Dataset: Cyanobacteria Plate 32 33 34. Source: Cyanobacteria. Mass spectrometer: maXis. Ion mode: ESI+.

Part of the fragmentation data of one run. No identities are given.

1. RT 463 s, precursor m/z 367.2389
116.0513:3 125.0585:3 155.0715:5 171.1240:5 172.1156:9 325.2161:12 327.2285:9 343.2212:4 347.2213:5 352.3233:3 365.1436:4 367.2395:100

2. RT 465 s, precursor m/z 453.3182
105.0718:5 131.0869:6 134.1078:3 163.1499:3 177.1201:4 185.1374:3 188.0524:3 239.1518:10 331.2238:4 393.3177:4 435.3703:7 453.3181:100

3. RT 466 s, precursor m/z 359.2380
156.1385:4 160.1200:8 177.0920:5 217.1215:3 228.1832:12 229.1862:3 233.1530:36 295.2371:6 296.2478:6 297.2433:4 306.2383:4 339.3433:4 359.2366:100

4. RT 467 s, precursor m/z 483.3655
105.0690:3 119.0858:4 121.1002:4 133.0824:3 133.1002:2 145.0980:3 173.0970:3 173.1278:2 189.1607:3 213.1605:3 227.1772:3 237.2246:6 239.1464:2 255.2258:2 269.2299:4 287.2360:3 288.2366:3 315.1812:5 427.2968:4 428.3073:2 452.3028:2 481.3262:2 481.4261:2 483.3646:100

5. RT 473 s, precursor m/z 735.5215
109.1194:4 137.0600:10 141.0552:4 143.0870:5 147.1265:7 175.1458:6 227.1214:6 231.1686:7 249.1438:5 277.1759:8 282.1774:4 337.2849:6 407.2068:13 409.2347:5 413.2649:6 435.2362:20 701.3751:5 731.4156:7 731.5623:8 732.4333:9 733.2693:5 733.3654:6 733.4291:6 733.5817:4 733.7145:5 735.5222:100

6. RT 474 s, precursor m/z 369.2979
159.1201:8 327.2292:15 328.2291:7 346.2402:6 367.2391:11 369.2971:100

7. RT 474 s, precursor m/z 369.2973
116.0707:3 326.2223:3 327.2277:3 329.2477:3 367.2382:10 369.2968:100

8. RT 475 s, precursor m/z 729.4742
105.0371:6 105.0698:10 133.0894:6 147.0826:8 149.0598:12 150.0627:8 157.1033:6 159.1136:13 168.0734:10 183.2104:8 249.1824:6 273.1839:6 299.1544:8 307.2318:8 333.1877:6 376.2304:8 407.2085:7 483.3684:6 602.3745:8 616.3895:49 617.3950:20 618.3874:7 708.4970:9 725.4620:5 726.4696:13 727.4119:6 727.4739:17 729.4745:100

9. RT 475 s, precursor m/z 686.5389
134.1011:24 149.0589:40 150.0633:47 181.1194:27 183.1251:20 215.0716:34 216.0749:18 231.0608:33 275.0810:30 349.2388:34 359.2316:28 362.1821:18 379.1970:21 451.1880:25 574.3043:17 593.4552:18 669.5147:21 671.5016:18 683.4454:34 684.3386:17 686.5387:100

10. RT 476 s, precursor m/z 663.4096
105.0328:9 121.0657:3 135.0791:3 147.0810:4 149.0595:100 149.1308:3 150.0627:16 151.0671:4 163.1093:4 165.0940:2 211.1316:2 214.1441:3 233.1893:10 234.1884:2 235.1420:2 277.2148:5 278.2193:4 281.1379:4 282.1374:3 321.2490:3 322.2413:2 354.2307:3 397.2779:3 405.2601:21 406.2660:4 413.2643:3 660.4109:3 661.4011:5

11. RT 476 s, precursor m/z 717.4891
117.0715:5 145.1002:11 148.0777:4 179.0739:4 183.1121:4 199.1519:4 243.2124:4 263.2331:6 403.2527:5 405.2628:8 421.2940:5 686.3857:6 713.4564:6 714.3823:5 714.4875:5 715.3997:53 715.4582:14 717.4884:100

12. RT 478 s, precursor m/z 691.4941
119.0807:4 121.0964:5 192.1117:3 197.1366:5 201.1666:3 205.1212:5 207.0689:3 221.1210:4 255.2115:4 294.2123:5 295.1790:3 299.1988:4 304.2237:5 347.2276:3 365.2411:3 368.2646:3 413.2621:4 461.2861:5 525.4054:4 656.3934:4 674.4220:3 675.4212:4 676.4338:3 678.4098:3 688.3951:9 689.3452:8 689.3997:6 691.4952:100

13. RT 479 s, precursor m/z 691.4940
134.0986:6 140.0569:7 141.0542:8 143.0846:6 157.0971:9 163.1134:10 171.1105:8 209.1146:7 376.2255:6 388.2462:9 443.2658:10 461.3008:9 688.4014:11 689.4206:8 689.5543:7 691.4952:100

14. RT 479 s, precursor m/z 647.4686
133.1054:6 145.1001:9 158.1171:26 163.0781:8 211.1501:5 231.1393:5 347.2172:5 375.2151:5 376.2247:5 613.4204:5 629.4449:7 643.3710:5 644.3722:6 644.5179:5 645.3717:7 645.4593:10 647.4695:100

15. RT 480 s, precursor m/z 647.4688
155.0656:8 158.1195:12 185.0926:5 188.0542:7 196.1182:6 339.1842:6 507.2871:6 627.4931:6 643.3749:8 644.3751:35 644.4579:5 644.5202:9 645.3820:16 645.4961:5 647.4716:100

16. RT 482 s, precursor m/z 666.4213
107.0901:3 121.0633:3 131.0697:3 135.0808:10 147.0810:4 149.0589:16 157.0959:5 161.0970:6 175.0945:5 219.0921:3 219.1221:10 233.1884:9 234.1951:5 245.1880:6 247.2090:4 277.2148:4 303.2293:3 329.1970:3 343.2727:4 361.1649:3 406.2654:4 631.4965:3 663.3250:5 663.4178:8 664.3558:3 664.4318:4 666.4183:100

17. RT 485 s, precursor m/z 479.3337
127.0747:5 129.0556:3 147.0719:4 242.1045:4 269.2250:4 299.2618:3 441.3383:4 479.3332:100

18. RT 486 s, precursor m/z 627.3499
259.2411:4 305.2474:8 306.2513:3 327.2280:16 345.2390:3 451.2130:3 452.2139:7 465.2302:2 466.2340:4 475.3013:5 476.3059:3 493.2592:3 494.2608:3 503.2395:3 521.2485:2 522.2557:3 523.2303:3 537.2487:2 538.2568:9 540.2542:2 547.2295:2 565.2390:4 566.2441:2 608.2675:2 624.2449:2 624.3912:3 625.2651:44 627.3502:100

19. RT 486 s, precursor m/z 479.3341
127.0774:13 128.0611:5 135.1164:7 141.0627:6 145.0999:10 188.0527:7 285.1696:9 447.3095:5 460.3755:5 477.3304:10 479.3336:100

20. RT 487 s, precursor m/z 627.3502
135.0826:4 179.1018:4 221.1902:5 327.2283:11 345.2412:5 451.2123:4 452.2184:4 465.2299:5 466.2380:6 475.3043:7 492.2077:4 493.2632:6 503.2484:5 521.2641:6 522.2584:5 523.2383:4 524.2373:4 538.2542:10 539.2605:4 546.2248:4 547.2361:5 565.2462:6 566.2521:7 624.2538:11 624.3999:8 625.2656:50 625.3893:10 627.3490:100

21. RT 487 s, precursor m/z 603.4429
121.0636:6 158.1173:5 163.1525:4 167.0610:4 250.1691:3 259.2447:5 297.2254:5 300.2109:5 301.1351:5 301.1689:5 303.1387:4 303.2294:7 325.2093:13 326.2081:3 327.2281:13 501.2128:5 547.2372:7 548.2255:5 600.3464:12 601.3436:4 601.4155:7 603.4423:100

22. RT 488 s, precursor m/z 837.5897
135.1164:5 145.0587:6 145.1030:3 161.1139:5 168.0825:4 170.1154:6 199.1551:4 209.1561:4 315.1919:5 347.2269:4 348.2313:4 376.3224:7 417.2355:5 421.2944:5 423.2701:6 425.2636:5 437.2892:7 438.2549:4 487.3124:9 523.3506:5 625.4501:3 833.6398:10 834.4535:4 834.6445:5 835.4916:11 835.6273:8 837.5910:100

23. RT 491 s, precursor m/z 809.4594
128.0626:10 133.1014:9 139.0562:9 141.0573:10 145.1004:22 149.0942:10 153.0528:12 155.0689:10 158.1053:9 159.1153:10 175.0577:10 207.1033:8 221.1151:10 233.1151:13 289.1785:14 294.1884:11 297.1543:11 299.1655:11 302.2156:8 328.1956:9 344.2065:12 345.1454:12 376.2361:11 491.2626:9 559.2883:14 722.3927:24 807.4565:11 809.4656:100

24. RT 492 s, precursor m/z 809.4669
129.0726:8 143.0823:8 144.0952:7 184.0762:9 190.0654:5 219.1664:8 224.1501:6 233.1187:7 245.1382:8 275.1647:10 277.2197:5 307.2276:8 331.1318:5 341.2146:6 358.2509:5 359.2158:6 376.2314:6 473.3375:6 491.2599:18 492.2686:10 506.3017:9 521.2817:6 559.2863:10 722.3985:9 724.4168:6 806.4556:6 807.4927:8 809.4781:100

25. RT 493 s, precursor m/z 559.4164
178.0905:3 220.0905:3 221.0947:2 250.0537:2 254.0949:3 305.2433:2 347.2234:3 386.3042:2 444.3077:3 495.3591:2 496.3569:2 525.3671:30 526.3707:7 527.3811:5 528.3826:5 556.3163:4 557.3211:3 557.3922:100 557.4662:3 559.4158:64

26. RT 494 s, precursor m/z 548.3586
105.0333:14 106.0354:3 149.0596:100 150.0626:11 165.0939:3 175.0669:3 233.1924:4 235.9961:3 277.2200:3 281.1338:2 419.2094:3 420.2122:4 437.2101:3 532.3344:2 532.5051:2 545.3638:3 548.3604:43

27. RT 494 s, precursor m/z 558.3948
121.0681:11 141.0679:7 145.1003:7 149.1323:9 168.1027:5 206.1236:8 209.1278:5 217.0956:6 220.0931:19 254.0930:7 259.2355:10 261.1163:7 275.2395:9 301.1555:7 305.2466:11 343.1721:6 360.2183:8 375.1883:9 445.3094:6 493.3355:6 495.3544:7 525.3668:57 526.3636:31 527.3764:19 528.3771:7 555.3164:12 556.3270:13 558.3953:100

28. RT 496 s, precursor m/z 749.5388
157.1023:4 161.1334:2 163.1137:3 173.1147:3 175.1340:2 201.1004:4 203.1418:2 277.2043:2 305.2573:3 425.3079:4 437.2896:3 439.2779:3 443.2741:4 745.5193:4 745.5924:2 746.4279:3 746.5230:9 746.5759:6 747.4641:3 747.5204:7 749.5381:100

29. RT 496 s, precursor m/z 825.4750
128.0637:7 297.2175:8 307.2269:11 308.2389:7 315.1003:17 357.2070:7 387.1298:7 415.1523:8 425.3148:7 447.1942:9 491.2626:20 492.2577:13 511.2986:7 545.3109:10 605.3836:7 615.3190:10 617.3039:7 697.3961:10 698.3925:8 738.4234:7 755.4378:10 765.4139:11 779.4382:17 780.4424:20 807.4655:7 823.4540:16 823.5558:11 825.4770:100

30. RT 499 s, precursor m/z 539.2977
105.0752:5 107.0922:5 168.1081:5 183.1066:7 213.1606:8 295.2192:9 387.2503:6 422.3293:8 423.3272:14 459.2614:8 464.1874:5 484.2923:5 537.4210:5 539.2976:100
